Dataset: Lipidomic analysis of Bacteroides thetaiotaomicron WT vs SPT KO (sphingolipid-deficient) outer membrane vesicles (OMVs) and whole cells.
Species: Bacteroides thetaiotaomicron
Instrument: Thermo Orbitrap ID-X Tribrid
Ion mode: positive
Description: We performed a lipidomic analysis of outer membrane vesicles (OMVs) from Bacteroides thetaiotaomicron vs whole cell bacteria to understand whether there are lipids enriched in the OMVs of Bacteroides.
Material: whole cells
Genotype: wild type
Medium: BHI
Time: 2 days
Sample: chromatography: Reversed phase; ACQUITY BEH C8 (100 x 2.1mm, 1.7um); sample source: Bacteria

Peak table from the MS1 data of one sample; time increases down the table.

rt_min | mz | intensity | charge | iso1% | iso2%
14.22 | 505.839 | 1.7e5 | - | - | -
14.22 | 621.782 | 1.1e5 | - | - | -
14.22 | 465.824 | 9.3e4 | - | - | -
14.22 | 519.855 | 8.9e4 | - | - | -
14.22 | 635.798 | 8.5e4 | - | - | -
14.22 | 479.840 | 6.8e4 | - | - | -
14.23 | 232.928 | 1.2e5 | - | - | -
14.23 | 672.779 | 9.5e4 | - | - | -
14.24 | 604.791 | 2.5e5 | - | - | -
14.24 | 542.821 | 1.8e5 | - | - | -
14.24 | 362.886 | 1.6e5 | - | - | -
14.24 | 686.795 | 1.0e5 | - | - | -
14.24 | 492.842 | 7.7e4 | - | - | -
14.24 | 454.910 | 7.6e4 | - | - | -
14.24 | 618.807 | 2.6e5 | - | - | -
14.24 | 256.965 | 1.7e5 | - | - | -
14.24 | 310.936 | 1.6e5 | - | - | -
14.24 | 386.864 | 1.3e5 | - | - | -
14.24 | 489.853 | 7.9e4 | - | - | -
14.25 | 260.959 | 3.2e5 | 1 | 7 | -
14.25 | 426.879 | 2.9e5 | - | - | -
14.25 | 376.902 | 2.2e5 | - | - | -
14.25 | 556.837 | 1.5e5 | - | - | -
14.25 | 359.895 | 8.1e4 | 1 | 26 | -
14.25 | 229.937 | 7.4e4 | - | - | -
14.25 | 708.750 | 7.0e4 | - | - | -
14.26 | 246.944 | 4.2e5 | 1 | 5 | -
14.26 | 748.765 | 1.3e5 | - | - | -
14.26 | 734.749 | 1.1e5 | - | - | -
14.26 | 646.780 | 9.0e4 | - | - | -
14.26 | 502.865 | 4.8e5 | 1 | 10 | -
14.26 | 386.923 | 2.5e5 | 1 | 12 | -
14.26 | 578.792 | 1.7e5 | - | - | -
14.26 | 516.822 | 1.2e5 | - | - | -
14.26 | 1229.926 | 6.8e4 | - | - | -
14.27 | 390.917 | 1.5e5 | - | - | -
14.27 | 232.928 | 1.3e5 | - | - | -
14.27 | 274.975 | 1.1e5 | - | - | -
14.27 | 762.781 | 7.2e4 | - | - | -
14.28 | 448.834 | 3.1e5 | 1 | 9 | -
14.28 | 516.880 | 1.8e5 | - | - | -
14.28 | 440.894 | 1.8e5 | - | - | -
14.28 | 570.852 | 8.5e4 | - | - | -
14.28 | 592.808 | 2.4e5 | - | - | -
14.28 | 722.766 | 7.7e4 | - | - | -
14.29 | 632.823 | 1.6e5 | 1 | 14 | -
14.29 | 530.837 | 1.3e5 | - | - | -
14.29 | 620.839 | 6.7e4 | - | - | -
14.30 | 462.850 | 4.3e5 | 1 | 10 | -
14.30 | 606.823 | 1.4e5 | - | - | -
14.30 | 660.795 | 8.1e4 | - | - | -
14.30 | 646.839 | 7.1e4 | - | - | -
14.30 | 544.853 | 7.1e4 | - | - | -
14.31 | 318.876 | 3.4e5 | - | - | -
14.32 | 350.902 | 7.8e4 | - | - | -
14.32 | 1258.989 | 7.6e4 | 1 | 96 | -
14.33 | 332.892 | 4.8e5 | - | - | -
14.33 | 476.865 | 2.8e5 | - | - | -
14.33 | 436.851 | 1.7e5 | - | - | -
14.33 | 490.881 | 1.1e5 | - | - | -
14.33 | 566.809 | 8.5e4 | - | - | -
14.34 | 422.835 | 1.2e5 | - | - | -
14.34 | 504.838 | 6.7e4 | - | - | -
14.37 | 400.879 | 1.8e5 | - | - | -
14.39 | 346.908 | 2.4e5 | - | - | -
14.39 | 450.866 | 1.0e5 | - | - | -
14.42 | 414.895 | 1.1e5 | - | - | -
14.42 | 468.867 | 6.9e4 | - | - | -
14.58 | 246.206 | 7.6e4 | - | - | -
14.58 | 278.233 | 7.3e4 | - | - | -
14.59 | 664.492 | 8.6e4 | - | - | -
14.62 | 650.476 | 7.6e4 | - | - | -
